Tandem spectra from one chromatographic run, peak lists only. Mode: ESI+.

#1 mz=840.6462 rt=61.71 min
M/Z	Height
184.0048	61
185.0903	2
655.6050	100
656.6570	3
742.6316	1
763.6332	2
779.6674	3
780.6646	13
781.6375	4
782.5968	3
793.6370	3
797.5897	1
810.6753	1
811.6062	1
821.7993	1
822.7584	3
823.7352	1

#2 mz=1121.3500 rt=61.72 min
M/Z	Height
283.0951	35
355.0385	34
356.0561	35
357.1310	80
358.0968	75
359.0973	48
432.0630	37
506.1787	69
616.6113	33
633.7239	59
634.7000	54
796.7847	26
958.9072	48
1044.0659	100
1046.9299	25
1069.0620	26
1086.2443	51
1103.0831	36

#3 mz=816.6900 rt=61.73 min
M/Z	Height
125.0001	4
184.0736	100
185.0773	24
186.0779	12

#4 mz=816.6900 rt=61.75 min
M/Z	Height
183.9817	100
185.0087	26
185.9541	15
186.9888	1
631.6790	2
675.6328	2
756.5549	2
757.5542	7
773.5680	8
797.8767	8
798.7629	19

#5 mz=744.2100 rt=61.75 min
M/Z	Height
149.0452	41
167.0559	9
184.0737	100
221.0848	28
225.0433	18
239.0955	15
281.0519	62
285.0104	7
299.0626	78
341.0190	35
344.9772	9
355.0708	42
359.0296	51
367.3216	11
415.0378	48
429.0900	25
503.1087	10
603.5355	9

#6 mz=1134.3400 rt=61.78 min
M/Z	Height
649.2052	65
726.5411	58
771.5985	60
784.7684	76
836.7324	97
837.6217	63
844.9431	55
946.3911	57
971.9041	78
973.0310	76
976.8641	53
991.9330	65
1046.3192	66
1073.7130	70
1074.9995	86
1089.0159	59
1099.1451	84
1116.1294	100

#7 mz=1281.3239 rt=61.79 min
M/Z	Height
280.9648	35
325.0825	29
355.1211	79
356.0208	43
371.1548	31
400.9340	73
415.0751	35
429.1210	92
430.1635	37
445.1837	32
489.1404	48
503.2044	41
563.0814	75
564.1176	84
637.1832	45
638.1454	48
712.2657	35
1246.3599	100

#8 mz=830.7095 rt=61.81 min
M/Z	Height
184.0076	13
385.2795	2
446.4247	7
645.5939	3
650.6191	2
668.6879	100
669.5592	3
689.6833	6
707.6970	3
732.7067	2
770.7676	4
771.6177	8
772.5991	3
787.6003	21
788.6335	7
811.9213	3
812.7529	11
813.7542	2

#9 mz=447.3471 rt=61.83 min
M/Z	Height
99.0637	17
141.0653	70
148.9097	6
166.9724	2
289.0638	100
307.1179	30
431.0100	6

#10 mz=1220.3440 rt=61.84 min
M/Z	Height
503.2990	35
617.4643	33
628.5759	27
760.7379	25
815.1764	42
855.9729	70
907.2205	98
964.4928	69
981.0217	31
1047.2434	76
1119.7531	25
1126.6982	65
1136.7524	29
1162.9559	54
1172.3478	55
1179.4968	27
1186.2335	100
1203.1694	87

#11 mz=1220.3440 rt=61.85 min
M/Z	Height
355.0566	22
607.6014	30
747.7803	24
786.8125	28
801.6522	23
832.3741	21
834.1338	32
835.8179	34
840.2938	23
969.0082	35
991.9717	32
1021.8989	22
1159.9545	21
1161.8844	23
1175.0925	20
1184.0261	20
1185.2361	47
1202.2711	100

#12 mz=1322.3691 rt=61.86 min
M/Z	Height
615.8464	43
634.9080	70
719.6165	58
758.9387	56
785.5532	35
794.5358	43
836.7528	48
926.9790	42
938.0419	85
956.2094	48
997.4553	38
1039.0720	44
1118.0004	44
1118.7941	62
1119.8654	72
1146.5237	66
1287.9481	46
1305.0153	100

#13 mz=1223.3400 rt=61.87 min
M/Z	Height
547.5157	4
653.2863	9
757.7793	6
776.8044	9
835.8889	8
936.6490	16
1130.8215	7
1136.1530	6
1146.3123	13
1151.1394	16
1163.2415	16
1166.1577	7
1188.0299	18
1205.1847	10
1223.3320	100

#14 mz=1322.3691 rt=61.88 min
M/Z	Height
613.3468	24
614.5553	15
632.6936	65
633.6370	36
794.6094	26
830.6036	19
835.7806	19
905.7231	17
921.4617	29
956.7347	35
977.5530	17
1118.9436	100
1119.6991	14
1190.7958	27
1208.4434	32
1248.1396	21
1265.8469	16
1304.1281	42

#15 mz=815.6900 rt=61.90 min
M/Z	Height
184.0450	100
185.0287	21
185.9961	7
796.7306	7
797.7595	21
798.6564	1
815.6833	1

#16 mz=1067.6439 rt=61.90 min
M/Z	Height
731.2708	1
787.3310	18
843.3951	90
899.4576	100
955.5201	95
1011.5825	16

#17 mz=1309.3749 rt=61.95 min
M/Z	Height
282.0674	31
341.0671	38
343.0366	24
355.1125	70
357.1114	36
371.0807	23
415.0961	24
429.1211	100
429.9968	30
475.0807	26
489.0822	46
503.0963	35
504.1497	30
563.2129	26
564.0379	34
639.0255	24
835.8721	24
1274.0955	25

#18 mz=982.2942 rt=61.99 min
M/Z	Height
266.9304	31
281.0439	32
341.0091	52
355.0245	86
371.0590	100
429.0231	95
430.1180	10
431.1174	16
445.0771	73
503.1260	37
504.1184	12
519.1352	30
776.8077	10
835.7416	70
836.7875	77
923.6830	12
964.0658	31
964.9338	20

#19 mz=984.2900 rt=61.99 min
M/Z	Height
266.9628	27
281.0676	42
340.9875	33
342.9802	31
355.1075	45
356.0759	48
357.1236	32
371.0535	80
429.1281	34
430.1617	30
431.1614	33
433.1667	100
445.0876	44
447.2366	48
519.5094	26
838.1094	29
910.4099	26
966.0575	43

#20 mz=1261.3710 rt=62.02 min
M/Z	Height
369.1766	44
675.6417	73
787.5824	44
897.0685	49
897.7859	85
954.9468	44
955.8135	47
970.6965	100
980.0082	52
995.2322	56
1009.7996	44
1023.9064	46
1029.8164	51
1068.5044	52
1131.4945	59
1191.9993	66
1244.0560	98
1244.9594	46

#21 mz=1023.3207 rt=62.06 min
M/Z	Height
397.3109	17
402.2625	43
501.3773	23
717.4227	23
743.6436	25
824.7576	18
835.6650	65
836.7810	39
862.8090	24
893.6924	23
935.9908	18
949.9948	19
963.7986	21
965.9454	17
967.1705	26
997.0002	21
1005.8160	59
1006.9099	100

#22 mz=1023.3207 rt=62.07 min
M/Z	Height
389.2379	27
415.3343	26
427.2331	14
429.4207	15
473.4240	17
639.5852	14
649.6487	14
693.5146	18
776.6476	15
835.7708	100
836.8071	17
837.7946	26
840.7477	17
893.8270	22
960.0459	16
963.7479	22
1004.9780	54
1005.7715	76

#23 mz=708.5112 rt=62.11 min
M/Z	Height
184.0734	21
185.0771	5
186.0782	2
439.2043	4
495.2664	63
551.3288	100
607.3915	67
663.4540	17

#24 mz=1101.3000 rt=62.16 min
M/Z	Height
416.1076	30
429.0967	23
430.0633	32
477.3092	42
618.7225	31
763.5574	36
805.7754	28
818.8165	53
834.5681	32
845.6715	66
863.7189	38
999.9883	27
1022.1531	27
1037.8037	35
1038.9952	30
1069.8334	25
1082.8734	100
1084.0605	25

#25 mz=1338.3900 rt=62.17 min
M/Z	Height
467.5162	22
708.3501	31
794.8677	29
811.3203	25
835.9844	45
837.1230	22
842.7086	23
866.7081	23
892.8721	21
914.6287	23
1013.2186	26
1155.9204	26
1199.8997	26
1279.1283	100
1282.0894	28
1291.6844	32
1320.3972	48
1321.3264	65

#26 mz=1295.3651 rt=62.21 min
M/Z	Height
281.1106	10
326.0862	8
342.3511	9
355.1671	33
369.1860	8
371.1353	2
429.1541	13
430.2065	4
431.1542	5
445.2820	6
446.2703	5
503.1073	15
504.1072	3
949.1322	3
1244.5104	1
1259.7726	9
1261.2080	100

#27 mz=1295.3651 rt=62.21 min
M/Z	Height
281.0918	11
295.1996	6
340.9595	9
355.1388	26
356.1996	6
369.0250	3
370.2470	3
371.1983	5
429.1414	7
430.1483	12
446.2026	4
503.2131	5
577.0718	4
758.2690	7
1021.3680	3
1244.2876	9
1259.7035	51
1260.4075	100

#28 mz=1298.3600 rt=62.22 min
M/Z	Height
281.1720	10
283.2020	2
341.1044	6
356.1293	9
430.4990	6
431.1038	5
432.0792	5
503.1711	3
520.1343	3
522.2539	3
577.4068	13
802.2885	3
963.4583	3
984.3185	4
1023.6394	5
1247.4146	3
1262.1718	29
1263.3923	100

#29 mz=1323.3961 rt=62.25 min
M/Z	Height
281.1080	20
299.1784	17
327.0292	21
341.0528	41
355.0489	76
356.1010	25
358.2591	32
429.1865	24
430.1108	49
431.1631	48
503.1381	34
504.0241	21
505.2108	26
521.2435	17
653.3762	19
1261.7175	92
1262.4426	100
1296.9991	19

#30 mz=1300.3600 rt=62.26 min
M/Z	Height
357.1794	18
429.2210	10
503.2201	10
1248.4305	12
1264.5111	32
1265.3961	100

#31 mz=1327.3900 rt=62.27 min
M/Z	Height
341.0281	14
342.1366	9
343.2982	22
355.0526	17
356.0618	19
357.2132	21
358.1175	10
429.1664	26
430.1935	16
431.1453	12
432.1956	14
447.1811	18
504.3087	22
505.2054	17
582.0700	10
1247.8806	19
1263.5081	21
1264.3953	100

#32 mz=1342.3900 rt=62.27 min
M/Z	Height
357.0800	13
563.1064	17
577.1575	18
713.1323	16
849.5021	22
1101.8794	15
1115.6426	12
1119.3420	15
1142.9496	14
1190.7953	21
1201.7509	37
1282.1626	33
1286.1531	15
1311.5431	21
1324.3647	71
1325.2096	21
1326.2222	100
1327.3654	41

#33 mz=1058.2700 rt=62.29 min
M/Z	Height
267.0540	35
281.1653	27
325.0368	19
341.0260	45
342.0881	26
343.0479	24
355.0640	100
356.0721	44
357.1326	48
371.1378	83
372.1448	51
373.0780	36
429.2073	58
430.1392	27
431.1064	36
445.1938	69
446.1124	44
447.2211	42

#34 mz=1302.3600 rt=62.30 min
M/Z	Height
1266.8823	1
1267.4949	1
1302.3770	100

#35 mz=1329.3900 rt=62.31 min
M/Z	Height
281.1322	17
343.0637	12
355.0434	31
356.0564	32
357.0972	22
358.1250	17
372.9262	20
429.9454	12
431.1249	26
432.0974	17
433.0594	25
435.2942	20
506.1627	11
506.9013	23
1248.2643	18
1265.3131	25
1266.4017	100
1295.6023	11

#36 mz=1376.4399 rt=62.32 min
M/Z	Height
1012.3024	100
1305.4453	19
1316.3097	22
1345.4283	39
1348.8464	17
1358.6351	58

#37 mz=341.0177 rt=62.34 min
M/Z	Height
85.1209	4
95.0596	3
109.1337	3
111.0585	3
123.1202	8
125.1522	2
137.0295	2
222.1042	2
267.2873	15
267.9852	3
281.2562	9
285.2282	20
299.1709	3
322.1856	3
323.1598	14
324.9634	100
325.9790	26
326.9724	3

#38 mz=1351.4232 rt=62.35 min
M/Z	Height
355.1644	48
489.2645	56
491.0728	32
563.0248	41
624.6624	96
643.6537	96
697.6030	41
775.4065	45
811.6650	46
844.1877	33
912.7708	33
964.3947	28
1130.2827	52
1148.9188	48
1264.3750	63
1292.2737	30
1293.4193	100
1294.4421	65

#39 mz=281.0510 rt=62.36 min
M/Z	Height
265.0203	12
266.9992	2
281.0518	100

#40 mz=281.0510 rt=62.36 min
M/Z	Height
127.0710	5
139.1734	3
151.1740	4
153.1707	5
163.1198	4
169.0001	6
174.9362	3
179.1390	4
193.1278	14
211.1627	4
220.2477	5
221.1378	10
235.2050	12
239.0790	5
245.1883	29
262.2103	9
263.1549	100
264.1888	10

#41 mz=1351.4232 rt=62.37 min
M/Z	Height
430.2650	48
639.7385	61
660.8893	52
757.6432	71
786.6083	100
791.5261	67
801.0194	42
889.3905	55
1104.9736	80
1286.6415	79
1290.7621	66
1292.3528	72
1305.2378	78
1308.9650	61
1315.1816	47
1332.5403	59
1333.4379	67
1334.0571	57

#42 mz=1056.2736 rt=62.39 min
M/Z	Height
267.0608	37
268.0497	13
281.0337	42
282.0378	15
325.0156	15
341.0811	46
342.0669	26
355.0747	100
356.0704	48
371.1796	91
372.1696	46
429.1042	43
430.0986	31
445.0552	89
446.2208	47
504.1584	14
519.1068	14
520.2458	14

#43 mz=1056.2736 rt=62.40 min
M/Z	Height
223.0057	3
248.9726	5
250.9303	11
265.0541	4
266.9607	32
281.0010	37
297.0636	4
324.9315	13
326.9789	3
341.0037	51
355.0625	100
371.0519	87
372.0137	3
429.0465	60
445.1138	66
503.1012	9
519.0438	22
1038.3175	3

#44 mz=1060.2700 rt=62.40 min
M/Z	Height
266.9869	33
269.1282	31
341.0615	30
342.0270	41
343.0935	63
355.1472	77
356.1619	60
357.1251	100
371.1594	46
372.2081	50
373.0640	86
429.1409	39
430.1636	26
431.2001	69
445.2851	46
446.1544	58
447.1630	58
449.1292	34

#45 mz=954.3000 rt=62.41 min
M/Z	Height
163.0606	5
209.0808	3
223.0634	8
237.0795	100
238.0797	23
239.0762	19
311.0984	3
317.3082	3
319.2520	3
324.3873	3
486.5101	3
535.6227	3
588.5093	3
599.6268	3
627.8769	3
769.7891	3

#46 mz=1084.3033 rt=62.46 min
M/Z	Height
266.9689	29
281.0352	23
340.9583	39
342.0175	38
355.0596	73
356.0955	45
371.1535	51
372.0775	30
429.1258	56
430.1167	29
446.1373	32
519.1582	24
603.6301	59
605.5891	19
966.5942	19
1025.5168	19
1066.8600	100
1067.7158	42

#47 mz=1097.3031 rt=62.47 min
M/Z	Height
400.9948	14
442.3140	16
461.3836	13
771.6660	19
813.7881	17
827.5557	12
835.7246	28
912.6985	15
918.9574	16
960.9031	22
976.7136	13
977.7620	16
1037.1388	27
1038.4082	21
1044.0381	13
1078.2373	16
1079.0195	93
1079.9260	100

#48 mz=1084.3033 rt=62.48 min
M/Z	Height
266.9661	26
280.9561	12
324.9934	21
341.0215	46
355.0637	100
371.1820	58
372.0917	11
380.4171	13
429.2465	41
445.1852	37
503.2278	17
755.7385	11
782.5281	14
835.6635	11
836.7473	17
1023.9552	38
1066.2473	28
1066.8989	23

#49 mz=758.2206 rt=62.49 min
M/Z	Height
147.0658	5
149.0453	71
167.0558	15
184.0737	13
221.0849	42
225.0435	31
239.0955	22
281.0520	75
285.0104	14
299.0626	100
326.9660	5
341.0189	46
344.9774	22
355.0710	44
359.0296	73
415.0378	53
429.0900	15
475.0049	6

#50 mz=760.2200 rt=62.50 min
M/Z	Height
149.0451	78
184.0735	100
221.0846	40
225.0433	29
281.0517	62
282.0520	25
283.0487	28
299.0623	80
300.0629	32
301.0593	38
341.0185	29
343.0164	23
355.0703	27
359.0292	48
360.0300	25
361.0267	41
415.0375	29
417.0356	37

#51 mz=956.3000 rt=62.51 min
M/Z	Height
102.0401	3
174.1338	2
237.0803	11
238.0783	5
239.0767	7
295.8309	2
327.7462	2
696.2027	2
824.4298	4
830.7755	2
843.3964	9
844.3986	19
899.4563	50
900.4594	100

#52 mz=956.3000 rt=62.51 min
M/Z	Height
237.1150	6
238.0608	3
239.1195	3
312.1445	1
609.2999	1
683.1908	2
684.2289	1
685.3127	3
787.4923	2
810.9117	1
843.5015	2
844.5465	2
899.5352	35
900.5244	48
904.9760	1
906.1064	6
907.2345	100
908.2705	1

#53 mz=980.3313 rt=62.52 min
M/Z	Height
281.0608	60
341.0149	31
355.1039	34
429.2303	100
445.0989	22
503.2299	64
542.4329	20
735.5846	19
774.4698	17
785.0076	26
835.9625	24
836.7440	28
903.4045	67
943.9225	20
947.3623	17
961.7701	23
962.4293	30
963.0330	30

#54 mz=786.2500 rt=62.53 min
M/Z	Height
184.0198	100
184.8947	5
281.1155	4
355.1489	4
429.1824	8
503.1819	10
577.2481	4
601.6207	6
602.6252	6
644.6985	12
645.6505	10
667.1060	10
725.6223	5
726.5760	68
727.5764	17
741.1946	2
767.6956	8
768.7914	5

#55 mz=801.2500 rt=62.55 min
M/Z	Height
183.9923	100
557.3119	3
617.6257	5
639.7343	6
659.5763	73
660.6886	80
668.5479	4
677.6238	3
689.7537	4
701.7156	3
729.7281	3
741.6024	10
742.6084	11
756.4794	5
757.5106	22
758.7894	6
782.6951	20
783.7324	16

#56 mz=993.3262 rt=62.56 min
M/Z	Height
459.4362	48
550.1130	48
604.7085	37
654.5565	43
797.8234	62
809.7274	49
811.8239	55
830.7401	58
854.0699	79
869.5129	85
903.7804	37
911.9202	52
917.6395	54
933.7195	42
934.5229	44
956.9067	51
974.8331	91
975.7484	100

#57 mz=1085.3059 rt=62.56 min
M/Z	Height
281.1232	48
341.1352	94
342.0476	37
355.1400	65
371.1893	100
373.3120	32
445.1942	31
446.2394	37
459.2201	33
504.2773	80
727.6036	31
797.7802	27
1010.1414	30
1024.2231	40
1027.4136	38
1031.8228	32
1038.3474	73
1068.9657	61

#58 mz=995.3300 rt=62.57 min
M/Z	Height
282.0890	39
353.3690	41
420.2608	31
433.3419	31
553.1670	42
695.1946	30
712.5662	42
725.7720	30
811.6588	67
835.7668	49
887.7084	43
894.4888	37
910.8241	41
935.9254	44
936.9828	30
939.9260	44
977.0760	84
977.9967	100

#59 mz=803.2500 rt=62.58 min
M/Z	Height
184.0245	100
184.9678	15
355.1600	10
356.2109	4
371.2071	3
414.3720	9
661.7253	16
662.7821	9
678.7363	5
679.6869	14
680.6388	4
742.7300	4
743.6343	5
744.6191	10
759.5950	74
760.6360	27
785.0031	9
785.6958	5

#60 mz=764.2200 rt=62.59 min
M/Z	Height
149.0452	6
151.0418	4
184.0735	100
185.0771	12
223.0807	3
283.0487	5
284.0483	3
300.0635	3
301.0592	7
302.0605	4
303.0572	4
357.0691	4
359.0656	4
361.0272	4
362.0258	3
363.0252	4
417.0366	4
419.0323	6

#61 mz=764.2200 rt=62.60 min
M/Z	Height
184.0543	85
185.0242	16
281.0796	29
282.0643	36
283.0565	98
284.0503	49
285.0393	45
343.0306	13
431.1296	33
432.1309	32
433.1299	48
434.0904	19
435.0996	16
505.1402	35
506.1994	46
507.1273	100
508.1575	49
509.1466	57

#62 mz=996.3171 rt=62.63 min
M/Z	Height
266.9857	9
268.0163	5
341.0151	13
342.0078	8
355.1278	25
356.0972	12
371.0980	25
372.1699	17
415.2765	6
429.1321	15
430.2107	8
445.1273	24
446.1523	21
519.1442	5
814.9476	5
835.6824	100
979.2921	12
979.9275	13

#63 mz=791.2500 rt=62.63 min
M/Z	Height
184.0037	100
185.0430	36
186.0605	24
525.3842	2
604.7661	3
605.5516	31
606.5975	47
649.5546	18
650.6260	9
731.5179	4
732.4521	2
745.8541	3
747.5632	16
748.6165	8
761.6088	2
772.6553	14
773.6830	7
774.7089	2

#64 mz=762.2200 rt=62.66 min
M/Z	Height
149.0451	51
151.0418	20
184.0735	100
221.0848	23
223.0809	14
225.0434	18
281.0515	24
282.0521	18
283.0489	33
299.0622	35
300.0630	26
301.0593	44
343.0165	20
357.0681	20
359.0304	18
360.0299	16
361.0265	43
417.0356	28

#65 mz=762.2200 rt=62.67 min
M/Z	Height
184.0901	28
281.0623	69
282.0580	50
283.0329	100
284.0523	34
285.0658	18
342.9929	17
357.0286	13
429.1354	14
430.0941	19
431.0926	47
432.1099	32
433.0981	34
503.1057	10
504.1370	23
505.1409	85
506.1524	65
507.1411	93

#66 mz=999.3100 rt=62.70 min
M/Z	Height
281.0512	47
341.0809	56
342.0626	45
343.0898	43
355.1703	100
356.0728	67
357.1104	69
371.1865	89
372.0156	83
373.1322	72
430.2150	41
445.2626	43
446.2016	63
448.1069	45
835.8937	38
836.7506	61
837.7040	61
981.7833	59

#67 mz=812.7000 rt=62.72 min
M/Z	Height
184.0209	33
341.3018	2
627.5536	51
628.3528	1
632.6221	13
650.7673	5
669.7240	2
670.6172	2
671.7085	5
714.6039	3
725.6320	3
726.7494	1
752.6294	4
753.6709	13
754.7319	3
794.6843	100
795.6959	9
812.6890	4

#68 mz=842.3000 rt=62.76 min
M/Z	Height
100.1124	5
125.0000	3
146.9821	1
184.0735	100
185.0772	12
186.0782	2
767.3573	2

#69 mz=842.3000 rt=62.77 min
M/Z	Height
184.0023	96
185.0132	18
655.7195	12
656.6152	60
657.6340	100
658.6486	6
756.5630	36
757.6918	17
781.7305	12
782.6493	33
783.7312	19
784.6467	14
787.4677	7
813.7196	12
814.8435	7
823.7856	25
824.7708	18
833.5571	6

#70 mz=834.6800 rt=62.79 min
M/Z	Height
446.3954	3
649.5690	4
652.6284	5
747.5309	2
774.5858	5
775.6979	10
776.6348	100
777.4916	5
816.6172	2

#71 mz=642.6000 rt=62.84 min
M/Z	Height
339.3100	17
340.2643	30
341.2871	42
342.2819	35
343.3038	27
355.2954	7
369.2955	31
383.3264	8
397.3701	18
509.5646	5
523.5270	27
537.6083	15
606.6797	6
607.6304	98
623.9263	6
624.6690	18
625.5865	100
626.3962	4

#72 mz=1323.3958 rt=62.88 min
M/Z	Height
281.0020	18
282.1335	18
340.9949	40
355.0239	40
357.0791	20
429.2289	38
430.0220	15
503.0613	42
504.1161	30
505.1157	16
712.7798	14
776.6060	14
835.8088	17
1039.8993	20
1153.2225	17
1162.1274	13
1244.5712	28
1261.2886	100

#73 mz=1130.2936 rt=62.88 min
M/Z	Height
266.9277	29
281.0188	28
325.0390	24
325.9766	11
341.0691	60
342.0110	14
355.0414	89
356.1189	51
371.0899	100
372.1065	43
429.1155	51
430.1042	38
445.0796	63
446.1637	35
503.1620	12
504.1689	12
519.0794	17
520.1661	13

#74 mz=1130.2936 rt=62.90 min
M/Z	Height
249.0348	3
250.9541	10
264.8862	4
266.9395	26
281.0312	34
282.0695	3
325.0023	15
340.9878	52
355.0251	100
355.9731	4
371.0675	89
415.0946	4
429.1598	62
445.1156	82
503.1205	25
519.1863	23
593.0420	6
1112.0735	6

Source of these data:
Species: Mus musculus
MS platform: LTQ Orbitrap Velos
Study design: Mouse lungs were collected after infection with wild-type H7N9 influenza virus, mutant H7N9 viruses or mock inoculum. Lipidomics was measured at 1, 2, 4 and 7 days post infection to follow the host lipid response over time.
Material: lung
Method: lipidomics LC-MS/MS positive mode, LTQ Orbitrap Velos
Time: 2 days
Study: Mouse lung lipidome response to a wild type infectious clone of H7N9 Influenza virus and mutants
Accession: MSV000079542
